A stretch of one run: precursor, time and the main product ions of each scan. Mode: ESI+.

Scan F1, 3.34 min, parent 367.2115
365.1366:999 367.2076:468 251.1289:94 365.1888:82 182.0841:74 105.0649:58 133.0943:55 131.0847:53 185.1115:53 186.1097:53 238.0925:50 300.1783:50 331.2090:50 353.2781:50 157.1063:48 186.0798:48 244.9672:46 267.1589:46

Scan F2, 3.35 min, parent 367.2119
365.1323:999 251.1245:253 309.1631:173 227.1256:98 151.1164:94 348.2215:94 209.1190:87 99.0436:83 345.0936:79 345.2709:79 278.0200:75 365.2132:75 123.1140:72 164.9136:72 185.1182:72 238.1139:72 283.1118:72 347.1705:68

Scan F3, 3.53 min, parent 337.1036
337.1046:999 335.1793:226 266.0750:95 294.1058:91 243.1443:87 332.2124:87 189.0862:79 268.8093:79 109.0288:75 211.0637:75 219.9800:75 272.8665:75 247.0784:71 335.1461:67 275.0828:59 335.1351:52

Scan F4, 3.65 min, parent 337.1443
335.1772:999 335.1250:514 335.2196:426 329.2007:397 154.9707:338 302.2247:323 166.9447:309 303.1621:309 153.0634:294 207.1108:294 236.9468:279 321.1628:279

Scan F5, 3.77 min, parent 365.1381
365.1336:999 223.1433:75 229.0535:75 171.1060:65 346.1806:65 201.1147:60 307.1574:60 283.0853:57 345.1604:57 356.1277:57 127.0519:54 298.1117:54 363.1751:54 121.0952:52 227.0179:52 261.2227:52 263.1285:52 290.1502:52

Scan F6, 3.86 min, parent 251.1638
105.0335:999 234.1567:589 249.1392:589 189.1628:538 232.1816:538 169.0682:512 177.1003:512 165.9956:487 179.1000:487 233.1579:461 211.1655:410

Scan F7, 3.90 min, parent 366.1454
252.0568:999 350.2394:956 214.0230:912 327.2303:912 347.1247:912 128.0647:869 135.1159:869 139.0708:869 225.1496:869 364.2316:825 243.0979:695 307.1495:651

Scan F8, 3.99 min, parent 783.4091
783.4007:999 619.3267:168 621.3439:168 457.2722:153 402.2937:146 620.3315:143 780.9070:143 459.2940:114 733.4267:114 542.9768:96 639.8768:96 698.9828:96 425.9077:93 592.7347:93 238.2339:89 253.0204:89 502.3094:89 221.1108:86

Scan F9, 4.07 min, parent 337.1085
335.1809:999 230.0778:870 285.1800:838 245.1604:773 168.0356:741 151.0921:677 190.1292:677 145.1162:612 289.1589:612 312.2398:612

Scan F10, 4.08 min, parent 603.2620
365.1341:999 366.1401:339 261.1090:155 367.1402:151 109.0682:110 161.9528:106 583.0358:106 544.9893:98 111.0664:94 195.1402:94 292.1519:94 339.2247:94 364.1758:94 95.0878:90 120.0844:86 218.1467:86 293.0871:86 311.0780:86

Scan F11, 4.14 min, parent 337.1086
189.0642:999 262.0750:892 147.1036:820 322.2396:820 105.0324:785 165.0900:785 238.1049:785 255.1087:785 293.1177:749 121.1022:714 123.0502:714 292.1314:714 151.1092:678

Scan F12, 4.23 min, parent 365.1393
363.1839:999 230.1109:837 133.0921:773 221.0812:741 248.9227:709 191.9263:677 324.2163:677 178.9917:644 243.1003:548

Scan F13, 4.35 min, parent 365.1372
365.1343:999 363.2104:118 243.0977:69 327.1724:62 363.1724:55 187.0658:48 105.0344:46 150.1405:44 161.0937:44 226.1113:44 169.8730:41 237.0998:39 251.1012:39 177.0790:37 257.1611:37 145.1138:35 151.0701:35 154.0266:35

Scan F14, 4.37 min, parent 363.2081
164.0774:999 163.0744:849 361.1929:849 114.9935:650 115.0553:650 295.1567:624 303.2346:600 226.0933:574 219.0940:524 327.1793:524 128.9865:500 348.0624:500 106.0332:474 137.0943:474 270.0917:474 243.0940:424

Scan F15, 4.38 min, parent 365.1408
363.2043:999 345.2010:595 110.9700:500 94.0649:461 189.0041:461 237.1824:442 295.1693:442 105.0303:423 238.1509:423 183.9355:403 233.1215:403 147.0385:384 153.0240:384 348.1922:384 201.0752:365 243.1010:365 282.2062:365 341.1166:365

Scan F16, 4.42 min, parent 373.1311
373.1274:999 313.0690:106 282.0496:63 339.0794:63 267.0661:60 357.0853:60 295.0629:58 314.0578:58 341.0631:58 312.0360:55 358.1036:55 327.0451:52 181.0136:50 298.0775:50 105.0732:41 160.1387:41 285.0759:41 97.0638:39

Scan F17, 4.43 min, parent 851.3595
851.3521:999 689.3332:299 690.3451:279 417.0982:270 457.2727:241 458.2833:174 435.1140:160 377.0665:131 597.1351:128 619.3220:122 203.0527:105 417.0585:105 359.0490:96 396.0836:96 717.3269:96 315.0627:90 691.3418:90 557.1375:87

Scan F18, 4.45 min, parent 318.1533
318.1492:999 200.0422:227 219.0157:188 149.0572:137 279.0334:124 201.0064:112 237.0249:112 261.0258:102 119.0172:99 302.2661:93 137.0270:89 191.0387:89 288.8550:89 201.0529:86 276.1123:86 150.0648:83 301.0578:83 144.0239:80

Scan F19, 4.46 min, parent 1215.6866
619.3317:999 620.3375:340 457.2740:161 621.3295:146 889.3130:82 458.2536:59 196.1220:57 910.2036:57 353.7573:52 1011.5165:52 157.1215:50 264.1652:50 365.1085:50 482.6898:50 536.2131:50 583.2091:50 1058.3967:50 202.1115:47

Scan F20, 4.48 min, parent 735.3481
735.3405:999 457.2801:291 458.2797:108 203.0529:92 435.1145:86 620.3392:83 619.3325:81 481.1199:78 671.3304:75 332.0569:73 606.3268:73 261.0569:70 592.6580:70 689.3356:67 426.1216:65 621.3801:62 173.0493:59 233.1370:59

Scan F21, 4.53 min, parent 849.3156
849.3049:999 311.1849:310 473.2387:266 635.2932:235 279.0339:231 219.0147:196 261.0262:192 636.3018:188 329.1968:161 201.0043:137 293.1719:137 632.2451:98 139.0708:90 173.1197:90 294.1799:90 306.0907:90 477.1708:90 353.2006:86

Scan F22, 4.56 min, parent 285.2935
240.2306:999 139.1102:205 241.2332:154 106.0861:137 163.1518:124 180.0732:124 121.1001:115 173.1459:107 116.1005:98 142.0075:98 151.1215:98 173.0491:98 178.1654:98 96.0849:94 221.0960:94 167.1432:90 215.1909:90 223.2029:90

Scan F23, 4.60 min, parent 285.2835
285.2834:999 145.1196:142 240.2284:115 188.1741:108 107.0833:104 106.0721:100 125.0942:100 168.1490:88 97.0649:85 184.0380:85 225.2182:81 241.2371:81 249.0356:81 251.1989:81 267.1591:81 101.0567:77 111.0747:77 139.1388:77

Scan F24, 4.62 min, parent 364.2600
364.2602:999 164.0723:892 177.0684:892 126.0567:749 172.1010:749 327.1583:749 329.2077:749 259.9904:714 262.2134:714 95.0122:678 245.1105:678 305.2043:678 311.1971:678

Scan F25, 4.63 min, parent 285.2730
106.0864:999 188.1277:951 251.1989:785 111.1145:761 197.0835:666 240.2305:666 223.2057:642 225.0929:618 141.0944:571 243.2235:571 107.0819:547 200.0954:547 223.9341:547 241.2104:547 121.1041:523 219.1697:500 265.2549:500 103.0733:476

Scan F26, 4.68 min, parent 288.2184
106.0498:999 133.1041:627 286.2781:604 106.0741:581 102.0887:534 178.1733:465 165.0491:442 183.0979:442 270.2718:442 273.1852:395

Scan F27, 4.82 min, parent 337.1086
335.2190:999 139.1434:329 189.0861:295 197.1198:261 165.1206:250 281.2618:250 319.1953:250 233.1002:238 263.1640:238 278.1330:227 152.0638:216 271.1645:216 317.2517:216

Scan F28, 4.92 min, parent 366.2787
366.2742:999 110.0754:250 195.0680:240 283.1523:221 355.1268:211 129.0679:192 318.7729:192 172.1114:182 212.0700:182 364.2516:182 156.0755:163 243.0972:163 348.2581:163

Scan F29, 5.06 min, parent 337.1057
337.1028:999 335.2199:96 157.1065:48 165.1029:48 223.1792:44 175.1178:42 179.0024:38 315.1696:38 147.0699:36 251.0982:36 313.0801:36

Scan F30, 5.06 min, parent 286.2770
268.2612:999 269.2657:231 238.2507:165 217.1964:120 250.2475:105 267.2632:84 286.2788:84 115.0724:72 173.1524:72 226.0097:72 97.0971:69 206.2020:69 101.0928:66 118.0927:66 105.0712:63 111.0874:63 207.1738:63 262.1428:63

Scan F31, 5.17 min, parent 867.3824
453.1663:999 454.1665:310 268.2620:172 455.1691:134 451.3152:103 452.3220:63 105.0691:54 269.2689:48 178.0009:41 438.1874:41

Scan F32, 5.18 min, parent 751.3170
437.1924:999 438.1969:307 415.2089:131 337.2362:74 439.1977:68 281.1252:63 335.1810:59 282.1461:52 115.0553:48 474.9584:48 685.8044:48 417.2233:46 439.3552:46 440.2001:46 599.5498:46 629.3189:44 135.0765:42 549.2394:42

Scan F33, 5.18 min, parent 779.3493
437.1926:999 438.1949:410 268.2613:327 439.1998:111 434.1822:103 366.1414:86 453.1619:78 417.2141:76 363.1671:65 435.2516:65 371.3292:62 399.2816:62 400.1998:62 415.2415:62 415.2097:57 575.4609:57 762.3176:57 231.1344:54

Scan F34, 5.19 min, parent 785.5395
371.3254:999 268.2622:880 372.3286:239 269.2649:145

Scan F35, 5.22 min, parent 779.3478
437.1925:999 438.1987:398 365.1309:122 439.1961:106 119.0879:80 415.7519:69 731.8383:64 734.3738:61 108.0861:58 303.1306:58 682.3720:58 157.0564:56 288.1891:56 367.1369:56 247.0690:53 267.0354:53 376.1013:53 649.2393:53

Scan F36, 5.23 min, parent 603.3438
415.2286:999 397.2200:634 227.1274:362 567.3177:338 585.3228:241 125.0959:143 549.2989:137 365.1360:131 416.2432:131 398.2277:107 228.1235:100 568.3146:85 586.3273:79 583.4195:73 171.0955:70 570.3309:70 135.0778:67 167.1167:67

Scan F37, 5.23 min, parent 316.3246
149.0575:999 105.0303:591 106.0864:366 297.1787:366 295.1634:324 239.1460:282 268.0827:282 106.0479:267 148.9152:267 150.0601:267 207.1707:267 276.9406:267

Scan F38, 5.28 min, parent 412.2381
119.0841:999 177.0888:195 120.0882:134 135.0803:116 107.0848:85 395.1937:65 105.0330:60 91.0536:51 377.1935:42

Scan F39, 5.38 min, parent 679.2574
365.1338:999 337.1028:472 338.1016:238 366.1380:229 170.0621:70 285.1730:63 491.4381:63 398.2214:60 471.2824:58 227.1197:55 453.0752:55 534.3246:55 175.1476:53 283.1454:53 353.1549:53 677.4059:53 324.2232:51 339.0999:51

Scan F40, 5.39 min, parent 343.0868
105.0324:999 163.0745:885 149.0574:805 265.0016:417 150.0631:399 267.0148:308 283.0237:291 341.0811:280 214.9867:234 150.9838:223 176.9944:177 285.0229:177 341.1175:177 284.0327:171 195.0151:137 194.9735:131 213.0148:131 221.9836:131

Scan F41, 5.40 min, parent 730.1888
416.0638:999 434.0761:878 149.0585:203 417.0603:177 105.0315:173 178.9964:159 436.0824:151 418.0673:129 197.0111:122 314.0479:111 195.1512:100 435.0732:96 160.9899:92 215.0246:92 415.0576:88 433.8176:88 353.0690:85 345.0583:81

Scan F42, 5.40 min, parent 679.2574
365.1339:999 337.1035:532 338.1068:218 366.1357:166 367.1385:117 176.0909:77 421.1898:77 456.0764:77 484.1273:74 295.0610:71 498.7685:71 149.0562:68 259.1447:68 281.0518:68 349.1759:68 365.2041:68 146.0276:65 163.1131:61

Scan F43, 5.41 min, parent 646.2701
337.1036:999 149.0591:250 315.1223:133 105.0320:40

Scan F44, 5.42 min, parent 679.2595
365.1352:999 337.1031:523 366.1355:331 338.1018:131 149.0584:86 295.1601:86 460.7120:67 242.9768:64 383.0583:64 395.0539:64 339.1000:61 340.1149:61 262.0267:58 304.3054:58 399.0909:56 630.4716:56 109.0993:53 183.1436:53

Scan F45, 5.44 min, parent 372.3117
372.3096:999 149.0569:206 105.0291:103 268.1869:92 108.0882:85 335.2740:85 354.1495:85 219.1373:81 268.2608:81 286.1375:81 313.2234:81 211.2022:77 233.1154:77 321.2338:77 329.1571:77 275.1914:74 319.2272:74 254.2522:70

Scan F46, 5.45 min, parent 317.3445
149.0579:999 150.0604:400 105.0323:311 295.0919:80 159.9702:77 205.1612:77 205.2295:71 298.8916:71 185.0644:68 190.0689:68 106.0438:65 141.9578:65 235.1354:65 151.0683:61 279.2217:58 287.8857:58 299.2575:55 315.1858:52

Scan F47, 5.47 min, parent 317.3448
149.0591:999 105.0314:340 150.0612:210 281.2420:111 153.0560:80 272.0657:77 135.1113:74 147.1181:74 166.0340:74 251.1503:74 193.1181:71 271.1777:71 282.2331:71 141.1346:68 155.1365:68 183.0821:68 191.1861:65 256.2087:65

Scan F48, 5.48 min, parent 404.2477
191.1059:999 237.1465:843 135.0800:701 192.1094:260 238.1510:151 107.0489:137 201.1475:120 161.0948:102 173.0905:97 323.1683:80 148.0238:64 127.1103:61 136.0836:61 220.0153:61 109.0993:54 237.0845:54 134.0848:52 183.1033:52

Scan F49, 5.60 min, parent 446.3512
446.3467:999 236.1485:198 380.1143:122 382.1442:103 119.0844:75 381.1350:75 383.1599:72 133.1013:67 149.0950:67 243.0979:67 263.0837:67 343.0954:67 141.0875:64 238.9219:64 386.2054:64 443.3426:61 150.1017:58 211.1360:58

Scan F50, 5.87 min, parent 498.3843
498.3771:999 236.1504:290 480.3563:96 496.3393:93 237.1611:80 293.8058:80 461.2801:80 104.1034:77 313.2701:77 238.1542:70 495.2143:70 201.0923:67 144.1097:64 467.3033:64 253.9923:61 289.1759:61 444.2784:61 454.2614:61

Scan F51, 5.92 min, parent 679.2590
337.1025:999 365.1331:675 338.1079:241 339.1071:182 366.1379:148 337.1700:104 299.1631:78 337.1989:73 150.0601:70 229.1212:67 590.1138:67 138.0995:64 607.6729:64 677.3254:64 241.1456:62 197.0109:59 114.1040:56 191.8574:56

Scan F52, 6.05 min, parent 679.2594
365.1342:999 337.1036:326 366.1361:242 367.1457:207 338.1059:160 339.1915:114 185.0102:73 319.1562:70 168.9905:67 174.9898:67 131.0927:64 200.0981:64 221.0811:64 273.0174:64 429.1592:64 149.0923:61 238.2215:61 609.2863:61

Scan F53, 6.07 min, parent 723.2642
381.1093:999 382.1126:484 365.1330:143 383.1047:112 379.2622:64 157.1164:60 163.0730:60 379.1401:57 687.4040:57 399.1228:55 193.1539:52 382.0668:52 720.5077:52 411.2727:50 133.0829:48 141.0756:48 388.1493:48 593.3640:48

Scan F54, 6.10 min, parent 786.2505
462.1039:999 444.0991:295 445.0975:179 464.1154:179 105.0309:162 179.0051:120 105.0650:111 163.0756:102 197.0113:102 417.0669:102 463.1018:102 135.0836:98 175.1320:98 282.0127:94 340.0679:94 547.1823:94 214.1394:90 150.1065:85

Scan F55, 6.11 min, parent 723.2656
381.1085:999 382.1071:314 383.1162:225 365.1336:146 379.1608:129 381.7326:86 427.1006:83 252.0062:79 327.1943:79 228.2027:76 323.2003:76 221.1432:73 245.1790:73 421.1939:73 163.0725:66 219.2168:66 336.0426:66 236.1333:63

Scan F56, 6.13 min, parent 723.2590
381.1085:999 382.1104:259 383.1115:184 384.1075:116 395.2001:53 234.1425:47 439.2551:47 365.1384:45 242.0510:43 274.1617:43 334.1754:41 391.1632:41 717.9854:41

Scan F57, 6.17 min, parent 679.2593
365.1346:999 337.1036:442 366.1380:306 338.1024:125 343.2239:125 219.1373:88 559.3452:88 263.1959:81 332.2339:81 397.1709:81 564.4208:81 620.4427:81 384.8659:77 583.3284:74 676.8939:74 135.0257:70 179.1060:70 321.2517:70

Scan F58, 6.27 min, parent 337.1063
337.1034:999 257.0983:112 316.1399:108 314.1420:73 291.1258:70 171.0125:53 271.1188:53 213.0410:51 239.1338:51 293.1142:51 174.9846:44 185.1320:44 247.2162:44 248.0640:44 317.1421:44 319.2842:44 322.2432:44 329.1934:44

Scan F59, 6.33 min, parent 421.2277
341.2645:999 342.2684:223 421.2246:133 343.2733:90 141.1087:70 317.1856:67 268.0797:64 332.1508:61 107.0820:58 227.1979:58 247.1006:58 313.1434:58 333.1538:58 410.1649:58 419.2575:58 419.1915:52 294.1331:49

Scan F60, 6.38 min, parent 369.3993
324.3239:999 325.3257:294 367.1342:81 351.1477:78 326.3351:59 366.1321:57 303.1549:55 299.1699:52 367.1981:50 217.0146:47 322.7929:47 110.1067:45 167.9505:45 201.9982:45 261.1874:45 337.2390:45 339.2098:45 227.1301:40

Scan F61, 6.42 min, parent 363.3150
163.0751:999 106.0361:587 195.1223:491 169.2000:444 207.1766:428 107.0790:412 361.2631:380 151.0921:365 133.0865:349 243.1039:317 257.2471:301 325.2301:301 164.0804:285 363.3126:285 105.0361:254 305.2463:222

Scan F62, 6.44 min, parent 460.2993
363.3068:999 458.3535:177 315.1750:174 364.3119:156 195.1182:128 176.9387:99 291.2269:99 185.1048:92 125.0964:89 334.7208:89 391.1591:89 133.0859:78 301.2746:74 317.1737:74 423.1341:74 109.0992:71 169.0085:71 170.0051:71

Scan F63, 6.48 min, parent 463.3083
385.2926:999 155.1042:888 365.1816:851 457.1129:851 111.1145:814 283.1613:814 241.1888:777 167.0653:740 253.2322:740 331.0752:740 145.0466:703 231.0436:703 293.2129:703 338.9791:703 363.2920:703 366.2272:703 135.1120:666 445.3074:518

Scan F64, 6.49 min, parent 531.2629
531.2572:999 452.3940:111 529.3492:102 215.1501:64 333.2205:62 408.2866:62 115.0532:60 295.1568:60 116.0812:58 195.0680:53 293.7001:51 427.3063:49 479.3537:49 223.0959:47 233.0791:47 315.1907:47 363.2620:47 371.2631:47

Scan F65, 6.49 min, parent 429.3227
429.3184:999 199.1207:74 209.1817:72 241.1581:72 123.1120:63 345.2529:63 105.0284:60 111.0454:60 324.3091:60 140.9835:57 318.1981:57 396.0585:57 177.1293:54 243.2125:54 343.2238:37

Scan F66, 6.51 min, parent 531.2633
452.3907:999 363.2429:629 142.9388:584 141.1134:471 529.3541:426 413.2636:415 407.3229:404 453.4043:382 151.0319:370 427.3091:370 254.1348:292 167.1066:281 214.0608:281 451.3027:281 193.0904:269 412.1280:269 118.9216:258 151.0775:258

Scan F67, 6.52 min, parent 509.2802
429.3176:999 430.3185:380 431.3258:103

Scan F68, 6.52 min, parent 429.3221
429.3189:999 215.1981:98 179.1761:58 177.1107:50 299.1596:50 426.1823:50 309.2675:48 197.1962:46 369.3061:46 427.2748:46 157.0739:44 371.1622:44 354.7633:42 366.3147:42 382.1948:42 103.0531:39 111.1145:39 123.1129:39

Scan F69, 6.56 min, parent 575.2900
575.2836:999 142.9362:38 496.4194:33 455.3347:32 239.0858:30 495.3244:28 497.4194:21 383.2774:20 456.3305:18 243.1173:17 221.0710:16 471.3323:16 151.0373:14 144.9316:14 266.1526:14 363.2448:13 472.3272:11 407.2724:11

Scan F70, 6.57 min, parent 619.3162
619.3102:999 499.3576:117 500.3594:73 540.4521:60 515.3549:55 142.9415:43 501.3741:41 407.2668:39 337.1038:38 539.3445:36 516.3602:34 617.4019:32 617.2806:31 309.1733:30 207.1738:26 479.3449:26 496.1436:26 319.2160:25

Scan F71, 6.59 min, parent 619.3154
619.3092:999 499.3583:108 239.0861:39 500.3581:35 473.3435:35 539.4159:34 265.0964:29 287.1451:25 142.9335:24 319.2249:22 515.3498:22 540.4423:21 309.1285:20 243.1180:20 540.3547:20 174.1466:19 501.3590:19 539.3582:18

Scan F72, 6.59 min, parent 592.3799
512.4133:999 495.3862:279 496.3914:230 517.3719:208 513.4151:187 327.2042:176 514.4101:99 283.1756:95 290.7194:88 561.8400:85 254.8451:74 304.7979:74 499.3947:74 161.1163:71 394.9471:71 553.2818:71 125.0942:67 177.1095:67

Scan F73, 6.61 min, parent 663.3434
663.3344:999 543.3863:206 544.3863:90 363.2539:55 142.9366:52 195.0612:42 545.3901:41 237.0761:36 239.0813:27 585.4682:27 287.1464:27 365.1451:27 561.3938:25 243.1228:24 499.3645:24 563.4022:23 265.1029:22 283.1171:22

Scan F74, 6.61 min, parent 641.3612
561.3961:999 562.4020:263 627.4695:99 563.4055:71 518.3732:66 556.4404:64 557.4441:48 413.9781:47 517.3706:47 638.8958:45 637.4091:43 516.7457:42

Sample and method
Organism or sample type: Homo sapiens
Mass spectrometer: maXis
Material: skin swab
Data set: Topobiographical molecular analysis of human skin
